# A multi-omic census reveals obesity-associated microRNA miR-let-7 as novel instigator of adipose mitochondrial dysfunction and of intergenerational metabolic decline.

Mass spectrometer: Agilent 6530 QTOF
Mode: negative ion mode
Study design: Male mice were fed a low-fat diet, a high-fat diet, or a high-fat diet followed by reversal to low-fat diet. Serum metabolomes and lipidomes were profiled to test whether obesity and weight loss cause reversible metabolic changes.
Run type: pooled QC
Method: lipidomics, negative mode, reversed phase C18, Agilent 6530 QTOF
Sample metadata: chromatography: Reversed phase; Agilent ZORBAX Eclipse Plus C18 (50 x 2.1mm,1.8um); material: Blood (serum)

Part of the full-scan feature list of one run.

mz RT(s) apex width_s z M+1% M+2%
1073.677 69 4.2e3 9 1 67 -
223.174 71 2.3e4 5 1 16 -
305.181 71 7.7e3 2 1 22 -
718.358 71 4.8e3 10 - - -
630.368 71 3.8e3 7 - - -
554.350 71 8.5e5 6 1 29 6
1049.678 71 3.9e4 4 1 56 19
636.351 71 3.3e4 8 1 34 10
712.344 71 1.1e4 7 1 34 11
480.312 71 1.1e4 6 1 28 -
608.322 71 5.9e3 6 - - -
1545.006 71 5.2e3 4 1 84 42
530.308 71 5.1e3 8 - - -
1131.681 72 5.5e3 6 1 60 23
234.980 72 4.2e3 24 - - -
301.007 72 4.2e3 30 1 20 46
614.368 72 3.6e3 8 1 45 -
584.353 72 3.5e3 8 1 37 -
455.286 73 4.9e4 6 1 25 6
454.289 73 1.3e4 7 - - -
1075.692 73 8.0e3 5 1 49 19
292.033 73 3.9e3 15 - - -
586.343 74 3.9e3 6 - - -
1594.012 74 3.5e3 5 1 37 19
604.363 75 2.7e4 13 1 37 -
452.281 75 4.7e4 5 1 26 -
534.284 75 6.2e3 5 1 33 -
668.345 75 3.6e3 5 1 42 -
235.173 76 4.7e3 6 - - -
411.260 76 2.9e4 6 1 22 -
410.263 76 6.9e3 6 - - -
513.326 77 3.7e3 10 - - -
624.319 78 3.6e3 6 1 43 -
542.317 78 4.7e3 5 - - -
199.174 79 2.5e4 5 1 14 -
239.064 79 1.1e4 5 1 22 13
156.996 79 6.7e3 228 - - -
281.177 79 5.7e3 5 - - -
506.327 79 4.1e3 7 1 34 10
580.365 80 2.8e5 7 1 31 6
662.367 80 1.8e4 8 1 36 -
1101.709 80 6.2e3 5 1 61 24
738.354 80 5.5e3 8 1 45 13
744.371 80 5.5e3 8 1 37 13
299.262 81 4.5e3 9 1 18 -
319.195 82 1.1e4 5 1 23 -
237.190 82 5.1e4 4 1 18 3
489.281 83 1.6e4 6 1 33 -
271.232 83 5.0e3 8 1 18 -
498.291 83 4.4e3 6 - - -
478.297 85 1.3e4 6 1 24 -
540.369 86 3.9e3 7 1 38 -
353.217 87 4.4e3 6 1 28 -
568.362 88 9.1e3 9 1 31 -
473.286 90 1.4e4 6 1 36 10
226.193 92 5.6e3 12 - - -
606.380 93 4.5e3 8 - - -
100.937 94 6.3e3 23 - - -
249.190 97 1.2e4 5 1 16 -
225.190 98 3.0e4 12 - - -
489.280 98 1.4e4 6 1 32 8
307.193 98 5.4e3 12 1 28 -
297.247 98 3.4e3 8 1 24 -
341.274 104 4.7e3 6 1 27 -
248.965 106 7.7e3 28 - - -
355.231 107 3.6e3 6 1 27 -
275.205 109 3.6e3 6 1 23 -
1105.740 110 1.2e4 5 1 65 23
746.385 110 6.4e3 9 1 41 13
582.381 110 4.2e5 7 1 30 6
664.382 110 2.6e4 8 1 35 10
740.368 110 8.2e3 8 1 36 15
508.344 110 5.8e3 7 - - -
413.294 111 1.6e4 6 1 25 -
558.336 111 3.6e3 8 1 38 39
636.353 111 3.6e3 7 1 47 -
251.205 113 1.0e4 5 1 17 -
499.175 114 5.1e3 66 - - -
225.007 114 3.6e3 47 - - -
562.315 117 4.1e3 6 1 29 -
480.312 117 2.3e4 6 1 26 6
608.395 122 7.4e3 8 1 36 13
239.063 125 4.2e3 7 - - -
227.206 126 1.4e5 6 1 15 2
309.208 126 2.3e4 6 1 19 -
391.211 126 7.6e3 6 1 25 -
473.215 126 3.8e3 6 1 27 -
389.294 136 4.8e3 21 1 23 -
277.221 137 8.3e4 8 1 20 -
359.224 137 1.1e4 9 1 26 6
301.221 140 9.7e3 7 1 23 -
143.995 141 4.7e3 167 - - -
596.395 141 4.3e3 9 1 36 12
493.213 145 5.4e3 7 1 31 -
693.431 145 4.1e3 5 1 47 -
253.222 145 8.1e5 6 1 17 -
335.224 145 1.1e5 6 1 19 4
417.227 145 3.3e4 6 1 26 7
499.227 145 1.1e4 9 1 29 8
529.426 145 9.6e3 5 1 37 8
611.429 145 8.2e3 5 1 43 12
581.233 145 3.9e3 7 1 36 -
465.308 146 1.3e5 7 1 30 10
547.310 146 2.0e4 8 1 34 13
411.211 146 6.3e3 6 1 27 -
389.196 146 6.1e3 8 1 21 -
575.216 146 4.1e3 7 - - -
338.202 146 3.8e3 7 - - -
415.310 146 1.6e4 6 1 27 -
550.288 146 4.1e3 9 - - -
499.174 156 4.7e3 7 1 25 -
467.321 156 4.4e3 6 1 35 -
241.221 157 1.7e4 5 - - -
421.161 158 3.5e3 50 - - -
479.324 160 4.1e3 5 1 39 -
695.314 161 9.4e3 5 1 41 14
59.080 162 3.5e3 8 - - -
745.462 166 8.8e3 5 1 43 16
601.232 166 4.8e3 5 1 31 -
391.250 166 3.6e3 6 1 29 -
279.238 166 1.4e6 5 1 19 3
361.240 166 2.0e5 5 1 21 3
736.521 166 1.2e5 5 1 46 16
581.458 166 2.6e4 4 1 40 10
525.245 166 1.7e4 6 1 29 -
437.226 166 8.8e3 5 1 22 -
415.212 166 8.0e3 3 1 24 -
739.516 166 6.0e3 5 - - -
607.249 166 5.4e3 7 1 38 -
364.218 166 5.3e3 6 - - -
497.221 166 3.5e3 4 1 30 -
443.243 167 5.7e4 5 1 24 -
663.460 167 2.1e4 4 1 45 16
818.523 167 9.3e3 5 1 55 21
711.459 167 7.5e3 4 1 54 20
519.228 167 6.2e3 6 1 31 -
377.215 167 6.0e3 5 1 24 -
607.246 167 5.5e3 5 1 38 -
497.214 167 3.5e3 5 1 30 -
793.462 167 3.5e3 5 1 61 -
827.467 167 3.4e3 5 1 50 21
327.237 167 2.6e5 4 1 22 3
409.240 167 4.5e4 4 1 26 5
629.457 167 1.4e4 4 1 44 11
610.411 167 1.1e4 6 1 35 10
491.243 167 1.0e4 4 1 28 -
463.212 167 3.7e3 6 1 31 -
687.459 168 7.2e3 4 1 44 -
653.456 168 5.4e3 4 1 43 17
605.457 168 1.1e4 4 1 46 15
283.264 168 4.6e3 3 - - -
303.237 169 3.2e5 5 1 22 3
385.240 169 5.3e4 5 1 23 5
467.243 169 1.2e4 5 1 27 -
549.246 169 3.8e3 6 1 34 18
439.220 169 4.4e3 3 - - -
267.237 171 2.4e4 5 1 19 -
762.537 172 7.6e3 5 1 49 19
349.240 172 4.2e3 6 1 29 -
445.204 173 1.1e4 18 1 29 8
489.281 174 4.9e3 32 1 35 -
499.175 175 3.6e3 9 - - -
313.082 175 5.9e3 5 1 34 22
59.080 177 3.6e3 7 - - -
339.237 177 4.1e4 4 1 27 -
605.408 177 6.3e3 5 1 50 -
329.252 180 3.5e4 4 1 24 3
255.238 181 1.7e6 5 1 18 2
337.240 181 2.9e5 5 1 19 -
419.243 181 1.0e5 5 1 22 4
615.460 181 3.2e4 4 1 40 10
533.458 181 3.1e4 4 1 37 8
501.245 181 3.0e4 5 1 27 6
697.463 181 1.5e4 4 1 39 14
495.228 181 1.1e4 6 1 30 -
583.248 181 1.0e4 6 1 30 9
391.211 181 8.7e3 6 1 24 -
411.255 181 7.1e3 4 1 28 -
577.231 181 7.1e3 6 1 33 -
691.447 181 6.9e3 5 1 43 16
779.467 181 6.9e3 5 1 42 22
773.450 181 5.5e3 4 1 43 -
855.453 181 4.3e3 5 1 48 -
435.217 181 4.1e3 6 1 30 25
609.443 181 3.9e3 3 1 49 -
397.253 181 3.7e3 2 - - -
893.681 181 3.7e3 4 1 57 26
811.678 181 3.4e3 4 1 55 -
1176.235 181 3.4e3 5 1 44 -
413.226 181 1.4e4 5 1 25 7
353.214 181 8.3e3 4 1 22 -
659.234 181 4.7e3 6 1 34 12
473.214 181 3.7e3 7 1 29 -
276.996 181 3.6e3 134 - - -
313.195 181 3.4e3 5 1 19 40
367.250 182 5.1e3 5 1 21 -
665.250 182 3.7e3 7 - - -
305.252 184 4.6e4 5 1 22 3
387.255 184 8.0e3 4 1 29 -
417.324 186 3.9e3 6 1 28 -
588.433 187 5.7e3 10 1 38 -
537.382 187 6.4e3 6 1 32 -
329.252 190 3.7e4 4 1 25 4
411.255 190 7.5e3 4 1 30 -
749.493 192 2.3e4 4 1 46 14
831.496 192 9.5e3 5 1 47 15
603.246 192 6.8e3 6 1 33 11
499.228 192 5.4e3 6 1 32 -
461.234 192 5.2e3 5 1 35 -
339.214 192 4.7e3 6 - - -
780.546 192 3.5e3 5 1 42 -
281.253 192 3.0e6 5 1 21 2
363.256 192 4.6e5 5 1 21 3
445.258 192 1.3e5 5 1 23 5
585.489 192 7.1e4 4 1 41 9
667.491 192 6.0e4 4 1 40 10
527.261 192 3.3e4 6 1 28 7
439.241 192 1.8e4 4 1 24 8
417.227 192 1.2e4 7 1 26 -
379.230 192 1.1e4 5 1 25 14
521.244 192 1.1e4 6 1 30 9
366.233 192 1.0e4 6 1 21 -
609.263 192 1.0e4 7 1 30 9
743.477 192 8.2e3 4 1 51 19
889.725 192 6.9e3 4 1 61 22
971.726 192 6.6e3 4 1 64 22
825.479 192 6.2e3 5 1 49 21
661.475 192 5.8e3 4 1 51 -
685.249 192 4.2e3 7 - - -
1053.728 192 4.2e3 4 1 70 28
913.499 192 3.6e3 5 1 55 -
423.272 192 3.5e3 6 - - -
377.240 192 3.5e3 6 - - -
393.266 193 5.3e3 7 1 28 -
907.482 193 4.6e3 6 1 59 22
691.265 195 3.5e3 8 - - -
764.552 198 4.0e4 4 1 51 18
355.269 198 7.5e3 5 1 30 -
846.554 198 4.3e3 4 1 60 22
590.448 200 1.5e4 7 1 36 13
560.438 202 3.8e4 6 1 34 11
331.268 202 3.5e4 5 1 27 -
269.253 202 2.1e4 5 1 19 -
413.272 202 5.5e3 5 1 28 -
572.438 202 5.1e3 9 1 44 14
602.449 204 2.1e4 6 1 39 -
604.463 206 5.7e4 5 1 38 13
591.440 206 4.6e3 3 - - -
307.268 206 3.6e4 5 1 22 4
389.280 206 5.4e3 5 1 27 -
776.500 209 6.3e3 4 1 51 20
389.290 210 3.5e3 12 - - -
1370.778 210 3.4e3 5 1 78 40
295.268 212 9.4e3 6 1 20 -
574.454 212 2.8e5 7 1 35 12
656.456 212 9.1e3 7 1 38 15
586.453 214 1.0e4 10 1 43 -
616.463 215 2.1e4 10 1 37 -
618.479 216 7.1e4 7 1 36 13
604.464 218 1.3e4 6 1 41 15
357.283 220 3.7e3 6 - - -
419.243 222 5.0e3 6 1 26 -
283.269 223 5.8e5 5 1 19 2
365.271 223 8.3e4 4 1 20 3
447.273 223 2.8e4 5 1 24 5
529.277 223 1.1e4 5 1 28 7
589.518 223 5.5e3 3 1 47 -
671.522 223 5.0e3 4 1 39 -
611.280 223 4.8e3 5 1 29 -
441.257 223 4.4e3 5 1 23 -
523.260 223 3.6e3 5 1 31 -
369.305 224 3.1e4 4 1 24 4
451.307 224 6.0e3 5 1 30 -
397.303 226 6.3e3 5 1 26 -
670.472 230 6.5e3 6 1 50 21
588.470 231 2.1e5 6 1 36 12
600.469 231 5.9e3 15 1 42 18
309.284 231 9.2e4 5 1 21 4
391.287 231 1.2e4 5 1 27 7
473.289 231 3.9e3 5 1 28 -
630.479 233 6.6e3 6 1 42 -
521.387 234 2.4e4 5 1 33 9
603.390 234 7.2e3 4 1 37 12
632.494 235 2.2e4 5 1 40 15
641.412 239 9.3e3 5 1 46 15
59.080 239 3.4e3 20 - - -
239.062 239 3.7e3 3 - - -
733.551 240 6.4e3 6 1 50 16
614.484 241 8.1e3 7 1 38 16
833.519 244 5.6e4 5 1 46 15
915.523 244 4.9e3 5 1 53 18
297.283 244 4.3e3 7 1 26 -
159.980 244 4.1e3 78 - - -
764.529 244 3.4e3 8 1 52 -
881.519 247 1.7e4 6 1 54 -
1021.524 247 4.3e3 5 1 58 -
857.520 247 2.2e5 5 1 48 -
939.521 247 1.3e4 5 1 57 -
602.484 249 7.0e4 5 1 38 11
759.567 250 3.3e4 6 1 45 14
841.569 251 4.6e3 6 1 53 16
859.532 252 3.7e4 13 1 45 15
887.618 252 8.6e3 5 1 59 30
1001.610 252 3.4e3 5 1 67 36
883.535 255 1.1e5 5 1 52 15
745.503 255 8.8e3 5 1 48 -
965.538 256 6.8e3 6 1 58 25
747.566 257 1.3e4 5 1 49 14
465.311 257 6.1e3 15 - - -
1063.687 258 4.3e3 5 1 65 26
616.500 261 4.8e3 6 1 43 21
835.535 262 1.8e4 5 1 48 15
499.175 262 3.4e3 71 - - -
871.535 263 1.4e4 5 1 48 18
700.538 263 4.5e3 5 1 55 19
311.299 265 1.4e4 6 1 23 -
732.564 267 5.8e4 5 1 46 13
768.541 267 8.6e3 5 1 49 43
846.556 267 7.7e3 5 1 48 21
814.565 267 6.4e3 5 - - -
469.032 269 4.5e3 81 - - -
788.546 270 1.0e4 6 1 54 24
1426.838 270 4.5e3 5 1 88 37
446.379 271 1.7e4 5 1 34 8
239.099 271 4.1e3 36 - - -
239.062 271 3.7e3 5 - - -
305.027 272 1.9e4 204 - - -
387.030 272 9.3e3 83 1 13 -
445.370 272 7.8e3 5 - - -
337.315 272 1.2e4 5 1 29 -
519.372 273 7.7e3 5 1 39 -
812.546 273 4.4e3 6 1 52 -
761.583 274 1.3e5 5 1 46 13
843.585 274 1.6e4 5 1 48 15
687.544 274 3.8e3 5 1 44 -
747.522 274 1.1e4 5 1 50 14
925.587 274 5.8e3 5 1 52 21
1452.853 274 4.3e3 5 1 85 39
943.551 275 6.1e3 4 1 59 25
791.513 275 3.7e3 4 - - -
861.551 276 1.6e5 5 1 50 15
709.504 276 8.8e3 4 1 47 -
461.366 276 3.9e3 5 1 43 -
627.502 276 1.2e5 5 1 44 -
537.382 276 1.6e4 5 1 35 10
909.550 278 4.1e4 6 1 55 -
885.552 279 2.0e6 6 1 54 16
885.782 279 1.7e5 5 1 48 12
967.553 279 3.5e4 8 1 54 -
830.561 279 6.6e3 6 1 46 16
1043.539 279 3.6e3 6 1 57 26
1049.555 279 7.2e3 8 1 64 25
629.516 280 3.5e4 6 1 43 12
1131.557 281 3.6e3 9 1 62 28
828.547 282 1.0e4 5 1 48 -
750.530 282 5.4e3 7 1 45 -
804.585 282 4.8e3 5 1 47 -
814.561 282 3.3e4 10 1 50 -
653.517 282 4.1e3 5 1 48 -
714.554 283 4.4e4 6 1 45 25
915.599 283 7.7e3 6 1 67 26
896.563 284 5.1e3 17 1 61 24
465.312 285 4.8e3 39 - - -
559.474 285 3.8e3 11 1 38 -
479.377 286 4.6e4 5 1 34 7
561.380 286 9.3e3 5 1 41 -
112.989 286 9.4e4 22 1 3 -
899.566 286 8.8e3 7 1 53 -
194.993 287 3.5e4 11 - - -
158.979 287 2.9e4 9 - - -
911.565 287 2.2e4 5 1 52 18
838.561 287 2.0e4 14 1 53 -
488.382 287 5.2e3 6 - - -
376.106 287 5.0e3 7 - - -
143.027 287 4.8e3 138 - - -
337.235 287 4.1e3 8 - - -
283.036 287 4.0e3 9 - - -
397.230 287 3.9e3 6 1 28 -
151.003 287 3.6e3 11 - - -
171.031 287 4.5e4 7 1 6 -
223.024 287 3.8e4 24 - - -
305.027 287 3.3e4 20 1 11 -
445.203 287 2.2e4 80 1 23 7
127.005 287 1.9e4 7 - - -
387.030 287 1.8e4 10 1 13 -
143.996 287 1.6e4 6 - - -
100.937 287 1.4e4 9 - - -
381.013 287 1.3e4 10 1 15 -
265.152 287 1.2e4 6 1 17 11
463.016 287 1.1e4 7 1 17 -
309.179 287 8.3e3 7 1 22 63
116.976 287 7.2e3 5 - - -
422.134 287 6.5e3 6 - - -
61.992 287 6.4e3 6 - - -
469.032 287 6.3e3 8 1 15 -
157.004 287 6.0e3 3 - - -
401.141 287 4.8e3 7 1 23 -
375.183 287 4.4e3 12 - - -
501.380 287 3.8e3 5 - - -
174.006 287 3.6e3 9 - - -
